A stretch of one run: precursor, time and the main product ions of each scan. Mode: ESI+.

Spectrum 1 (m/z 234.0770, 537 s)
72.082 Th, 7; 112.074 Th, 31; 144.993 Th, 100; 234.078 Th, 66

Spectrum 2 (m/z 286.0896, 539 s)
196.058 Th, 11; 212.871 Th, 6; 220.043 Th, 7; 244.080 Th, 13; 286.090 Th, 100

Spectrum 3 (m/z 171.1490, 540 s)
72.045 Th, 52; 83.086 Th, 12; 89.072 Th, 100; 125.108 Th, 7; 171.150 Th, 98

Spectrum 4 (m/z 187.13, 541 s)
83.086 Th, 13; 88.022 Th, 100; 118.066 Th, 3; 130.939 Th, 4; 138.055 Th, 4
142.068 Th, 3; 146.060 Th, 41; 187.127 Th, 64

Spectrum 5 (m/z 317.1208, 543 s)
64.969 Th, 5; 98.947 Th, 6; 155.068 Th, 29; 185.042 Th, 10; 317.121 Th, 100

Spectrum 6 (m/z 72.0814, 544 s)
55.055 Th, 72; 56.051 Th, 5; 57.058 Th, 26; 72.082 Th, 100

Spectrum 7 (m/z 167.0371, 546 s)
57.035 Th, 19; 65.007 Th, 35; 85.029 Th, 12; 103.040 Th, 100; 121.032 Th, 66
144.033 Th, 11; 149.024 Th, 8; 167.038 Th, 12

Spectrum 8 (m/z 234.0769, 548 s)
112.074 Th, 34; 144.993 Th, 100; 234.078 Th, 54

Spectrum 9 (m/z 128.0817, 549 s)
86.061 Th, 73; 111.056 Th, 12; 128.082 Th, 100

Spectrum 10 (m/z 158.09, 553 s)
57.936 Th, 4; 63.942 Th, 2; 70.066 Th, 15; 75.946 Th, 5; 98.976 Th, 15
112.088 Th, 27; 116.972 Th, 66; 116.986 Th, 23; 131.995 Th, 5; 134.997 Th, 13
148.962 Th, 6; 152.969 Th, 22; 158.093 Th, 100

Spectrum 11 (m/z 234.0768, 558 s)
112.074 Th, 33; 144.993 Th, 100; 234.077 Th, 64

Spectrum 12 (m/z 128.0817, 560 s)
86.061 Th, 74; 111.056 Th, 13; 128.082 Th, 100

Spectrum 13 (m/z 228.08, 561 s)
60.045 Th, 94; 112.037 Th, 100; 123.126 Th, 61; 142.087 Th, 94; 205.187 Th, 70
210.073 Th, 65; 222.920 Th, 63

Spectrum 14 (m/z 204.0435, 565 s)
100.076 Th, 5; 101.017 Th, 100; 149.024 Th, 19; 158.039 Th, 5; 204.044 Th, 27

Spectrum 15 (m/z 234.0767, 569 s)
112.074 Th, 32; 144.993 Th, 100; 234.077 Th, 60

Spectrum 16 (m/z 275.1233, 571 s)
71.082 Th, 4; 144.993 Th, 7; 214.098 Th, 12; 232.108 Th, 7; 234.078 Th, 38
275.125 Th, 100

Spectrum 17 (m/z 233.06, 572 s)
112.074 Th, 29; 144.993 Th, 100; 233.063 Th, 24

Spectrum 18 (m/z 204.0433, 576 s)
57.071 Th, 7; 100.076 Th, 3; 101.017 Th, 100; 149.024 Th, 53; 156.959 Th, 4
157.076 Th, 4; 204.044 Th, 33

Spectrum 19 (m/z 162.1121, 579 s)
55.055 Th, 3; 60.082 Th, 21; 73.066 Th, 6; 84.082 Th, 4; 85.029 Th, 3
90.056 Th, 9; 102.092 Th, 22; 103.040 Th, 21; 162.113 Th, 100

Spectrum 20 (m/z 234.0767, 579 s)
112.074 Th, 32; 144.993 Th, 100; 234.077 Th, 62

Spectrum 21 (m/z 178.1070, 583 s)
74.061 Th, 3; 88.022 Th, 25; 88.076 Th, 7; 114.092 Th, 14; 132.102 Th, 100
133.105 Th, 4; 149.024 Th, 3; 178.108 Th, 85

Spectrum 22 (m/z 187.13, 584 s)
83.086 Th, 14; 88.022 Th, 100; 104.993 Th, 9; 146.061 Th, 3; 187.127 Th, 47

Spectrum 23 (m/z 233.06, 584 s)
112.074 Th, 31; 144.993 Th, 100; 149.000 Th, 3; 233.063 Th, 56

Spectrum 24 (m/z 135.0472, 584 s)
63.027 Th, 100; 73.029 Th, 97; 76.097 Th, 5; 135.048 Th, 77

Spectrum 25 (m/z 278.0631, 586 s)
146.021 Th, 100; 149.024 Th, 17; 155.031 Th, 15

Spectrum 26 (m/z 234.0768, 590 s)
88.022 Th, 3; 112.074 Th, 33; 144.993 Th, 100; 234.078 Th, 57

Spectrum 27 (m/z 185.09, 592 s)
57.975 Th, 4; 102.017 Th, 4; 136.949 Th, 4; 149.072 Th, 16; 167.082 Th, 33
185.092 Th, 100

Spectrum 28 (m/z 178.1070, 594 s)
74.061 Th, 24; 88.022 Th, 25; 88.076 Th, 9; 102.092 Th, 4; 114.092 Th, 20
132.102 Th, 100; 149.024 Th, 4; 160.097 Th, 3; 178.108 Th, 79

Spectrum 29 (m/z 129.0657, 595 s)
55.055 Th, 3; 58.066 Th, 2; 69.034 Th, 8; 72.045 Th, 3; 73.077 Th, 2
83.061 Th, 5; 84.045 Th, 46; 84.082 Th, 2; 86.061 Th, 12; 88.076 Th, 2
112.076 Th, 2; 129.066 Th, 100

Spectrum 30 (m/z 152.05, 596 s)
54.934 Th, 3; 58.066 Th, 24; 59.074 Th, 27; 79.022 Th, 5; 134.060 Th, 4
135.044 Th, 5; 152.047 Th, 100

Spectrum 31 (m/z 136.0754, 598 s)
91.055 Th, 100; 92.058 Th, 4; 119.050 Th, 57; 136.076 Th, 74

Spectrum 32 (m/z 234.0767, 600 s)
112.074 Th, 30; 144.993 Th, 100; 234.077 Th, 62

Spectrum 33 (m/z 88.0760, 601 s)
70.066 Th, 36; 72.045 Th, 4; 72.082 Th, 14; 88.076 Th, 100

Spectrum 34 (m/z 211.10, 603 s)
90.092 Th, 11; 123.012 Th, 3; 150.089 Th, 5; 166.084 Th, 100; 167.088 Th, 5

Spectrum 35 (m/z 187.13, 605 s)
70.066 Th, 3; 83.086 Th, 17; 88.022 Th, 100; 187.126 Th, 46

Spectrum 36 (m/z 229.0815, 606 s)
58.005 Th, 3; 76.899 Th, 3; 83.072 Th, 3; 83.086 Th, 4; 88.076 Th, 4
88.082 Th, 3; 100.076 Th, 3; 211.072 Th, 53; 212.075 Th, 4; 229.083 Th, 100

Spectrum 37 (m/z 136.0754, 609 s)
91.055 Th, 100; 92.058 Th, 5; 109.065 Th, 3; 118.066 Th, 4; 119.050 Th, 59
136.076 Th, 75

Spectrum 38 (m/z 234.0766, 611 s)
112.074 Th, 30; 144.993 Th, 100; 234.077 Th, 54

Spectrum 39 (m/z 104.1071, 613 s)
58.066 Th, 10; 60.082 Th, 17; 70.066 Th, 1; 88.076 Th, 1; 104.108 Th, 100

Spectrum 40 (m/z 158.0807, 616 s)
56.050 Th, 27; 58.066 Th, 29; 68.050 Th, 13; 69.035 Th, 4; 70.030 Th, 8
70.066 Th, 43; 72.045 Th, 5; 74.932 Th, 35; 76.929 Th, 33; 82.066 Th, 5
83.050 Th, 20; 84.082 Th, 5; 85.029 Th, 12; 86.061 Th, 21; 88.077 Th, 21
98.976 Th, 6; 100.076 Th, 84; 111.045 Th, 5; 112.040 Th, 11; 112.076 Th, 100
113.072 Th, 7; 114.056 Th, 59; 128.071 Th, 38; 130.086 Th, 56; 134.996 Th, 4
140.071 Th, 25; 142.050 Th, 23; 158.081 Th, 16

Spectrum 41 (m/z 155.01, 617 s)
57.035 Th, 13; 98.985 Th, 100; 155.011 Th, 12

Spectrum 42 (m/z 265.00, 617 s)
69.034 Th, 3; 73.029 Th, 4; 78.918 Th, 4; 97.029 Th, 4; 126.837 Th, 4
160.982 Th, 3; 175.040 Th, 6; 197.916 Th, 4; 223.977 Th, 29; 241.988 Th, 100
256.003 Th, 20

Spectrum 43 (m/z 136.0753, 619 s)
91.055 Th, 100; 92.058 Th, 5; 118.066 Th, 5; 119.050 Th, 59; 120.053 Th, 4
136.076 Th, 77

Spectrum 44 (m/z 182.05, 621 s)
56.051 Th, 8; 91.055 Th, 3; 119.050 Th, 14; 123.044 Th, 30; 136.043 Th, 4
136.076 Th, 100; 137.080 Th, 5; 147.044 Th, 16; 165.055 Th, 51; 166.058 Th, 3

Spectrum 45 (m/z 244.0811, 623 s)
84.045 Th, 15; 97.029 Th, 49; 130.050 Th, 100; 180.066 Th, 16; 226.071 Th, 27

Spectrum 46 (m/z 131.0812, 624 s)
56.051 Th, 52; 58.066 Th, 27; 60.045 Th, 22; 67.055 Th, 3; 68.050 Th, 6
70.066 Th, 41; 71.070 Th, 4; 72.045 Th, 4; 72.069 Th, 25; 84.045 Th, 100
84.081 Th, 6; 85.029 Th, 6; 85.049 Th, 11; 85.077 Th, 46; 86.061 Th, 17
86.097 Th, 18; 87.092 Th, 5; 88.040 Th, 37; 100.040 Th, 4; 102.056 Th, 97
114.055 Th, 7; 114.962 Th, 5; 131.082 Th, 93

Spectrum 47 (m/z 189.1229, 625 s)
70.066 Th, 27; 112.076 Th, 100; 113.080 Th, 4; 126.092 Th, 9; 129.103 Th, 18
130.087 Th, 12; 172.097 Th, 11; 189.124 Th, 30

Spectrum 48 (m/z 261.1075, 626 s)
71.087 Th, 3; 149.024 Th, 13; 155.016 Th, 22; 171.012 Th, 14; 179.080 Th, 4
188.859 Th, 4; 206.004 Th, 3; 213.088 Th, 16; 243.098 Th, 100; 244.100 Th, 4
244.141 Th, 4; 261.109 Th, 37

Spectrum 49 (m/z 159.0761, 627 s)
56.050 Th, 5; 58.066 Th, 7; 76.929 Th, 14; 85.077 Th, 12; 87.092 Th, 5
88.040 Th, 6; 102.056 Th, 12; 113.072 Th, 6; 114.056 Th, 21; 131.082 Th, 100
159.077 Th, 8

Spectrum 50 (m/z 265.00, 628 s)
69.034 Th, 3; 73.029 Th, 4; 97.029 Th, 8; 103.040 Th, 4; 115.040 Th, 5
144.068 Th, 4; 153.962 Th, 4; 223.977 Th, 43; 241.988 Th, 100; 247.072 Th, 4
256.003 Th, 30

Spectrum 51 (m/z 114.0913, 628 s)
51.045 Th, 1; 53.003 Th, 1; 56.050 Th, 3; 67.055 Th, 1; 68.051 Th, 12
69.034 Th, 6; 69.071 Th, 8; 70.066 Th, 2; 79.055 Th, 7; 84.045 Th, 1
85.029 Th, 2; 86.061 Th, 7; 95.061 Th, 6; 96.082 Th, 7; 97.029 Th, 2
97.065 Th, 2; 114.092 Th, 100

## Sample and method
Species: Geodermatophilaceae_bacterium
Acquired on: Q Exactive
Preparation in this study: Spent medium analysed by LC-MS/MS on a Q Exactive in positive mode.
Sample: strain: URHA0031; treatment: bacterial isolate incubation in plant exudates; material: spent medium; method: Q Exactive, positive mode, LC-MS/MS
Title: Avena isolates exudates uptake
Accession: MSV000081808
